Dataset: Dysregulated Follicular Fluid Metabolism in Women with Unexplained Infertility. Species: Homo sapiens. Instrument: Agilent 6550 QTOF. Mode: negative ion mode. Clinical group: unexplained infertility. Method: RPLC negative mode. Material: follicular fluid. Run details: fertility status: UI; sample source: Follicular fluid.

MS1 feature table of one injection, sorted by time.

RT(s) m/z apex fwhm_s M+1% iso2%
1241 256.8160 6.5e2 26 - -
1241 143.8620 5.7e2 31 - -
1241 282.9968 3.8e2 10 - -
1242 262.9901 6.3e2 17 - -
1242 266.7963 6.2e2 20 - -
1242 222.8350 5.1e2 8 - -
1242 146.9843 5.0e2 18 - -
1242 121.0258 4.8e2 15 - -
1242 196.9394 4.3e2 15 - -
1242 190.8896 3.5e2 5 - -
1242 232.9805 3.0e2 9 - -
1243 154.9484 1.1e3 11 - -
1243 152.8792 1.0e3 67 - -
1243 120.9323 3.4e2 10 - -
1244 135.8916 5.9e2 61 - -
1244 202.9134 4.6e2 28 - -
1244 130.9618 4.6e2 6 - -
1244 253.8237 3.5e2 5 - -
1244 137.0221 3.1e2 10 - -
1244 181.8946 3.0e2 8 - -
1245 264.7752 8.1e2 74 - -
1245 194.9240 7.4e2 46 - -
1245 176.9131 6.5e2 38 - -
1245 268.9088 5.2e2 23 - -
1245 320.7377 4.8e2 12 - -
1245 226.9889 4.5e2 12 - -
1245 208.9790 4.3e2 8 - -
1245 182.9821 4.1e2 6 - -
1245 128.9929 4.0e2 13 - -
1245 238.8894 3.4e2 17 - -
1246 157.9043 4.9e2 30 - -
1246 145.8807 4.8e2 10 - -
1246 268.9047 4.5e2 21 - -
1246 228.9858 4.1e2 11 - -
1246 340.9976 3.6e2 21 - -
1247 283.2592 1.1e3 14 - -
1247 158.9161 6.1e2 7 - -
1247 332.9084 4.8e2 16 - -
1247 202.9905 4.3e2 25 - -
1247 300.9792 4.2e2 12 - -
1247 158.9784 4.2e2 13 - -
1247 142.9130 3.7e2 21 - -
1247 306.9928 3.2e2 12 - -
1247 314.8717 3.1e2 9 - -
1248 266.7920 5.1e2 9 - -
1248 260.9224 3.7e2 12 - -
1249 254.9823 8.3e2 54 - -
1249 236.8916 4.5e2 9 - -
1249 286.9874 4.1e2 8 - -
1250 191.8122 4.2e2 36 - -
1250 228.8435 3.7e2 7 - -
1251 154.9440 1.1e3 18 - -
1251 300.9873 4.1e2 25 - -
1251 280.9796 3.8e2 14 - -
1253 232.9237 1.1e3 73 - -
1253 261.8106 4.7e2 8 - -
1253 270.8565 4.7e2 8 - -
1253 256.9494 4.3e2 15 - -
1253 173.8386 4.2e2 27 - -
1253 210.8386 4.0e2 18 - -
1253 140.9531 3.3e2 13 - -
1253 252.8937 3.3e2 15 - -
1254 144.9423 5.2e2 42 - -
1255 194.9829 7.1e2 18 - -
1255 296.9031 6.7e2 53 - -
1255 230.9814 6.3e2 16 - -
1255 256.7611 5.9e2 17 - -
1255 177.8436 5.2e2 13 - -
1255 306.9333 4.7e2 9 - -
1255 257.9182 4.5e2 21 - -
1255 258.9956 4.2e2 52 - -
1256 162.9959 8.1e2 15 - -
1256 190.8884 5.1e2 6 - -
1256 266.7744 4.9e2 9 - -
1256 170.8833 4.7e2 10 - -
1258 148.9458 6.4e2 51 - -
1258 135.8941 6.3e2 14 - -
1258 216.9864 6.1e2 23 - -
1258 253.8211 5.1e2 17 - -
1258 176.8543 4.0e2 5 - -
1258 182.9855 4.0e2 20 - -
1259 186.8673 6.4e2 30 - -
1259 115.9170 4.9e2 25 - -
1259 308.9917 4.1e2 5 - -
1260 212.8869 4.8e2 29 - -
1260 114.9311 3.2e2 12 - -
1261 194.9010 5.8e2 11 - -
1261 276.9878 4.6e2 13 - -
1262 270.7952 7.2e2 8 - -
1262 228.9836 5.8e2 11 - -
1262 356.9118 5.0e2 39 - -
1262 326.9840 4.7e2 21 - -
1262 222.8368 4.4e2 6 - -
1262 236.9293 4.1e2 10 - -
1263 226.9917 4.0e2 25 - -
1263 182.8561 3.3e2 9 - -
1263 221.1132 2.8e2 10 - -
1265 180.9846 9.4e2 28 - -
1265 150.8800 7.0e2 17 - -
1265 144.9429 6.1e2 28 - -
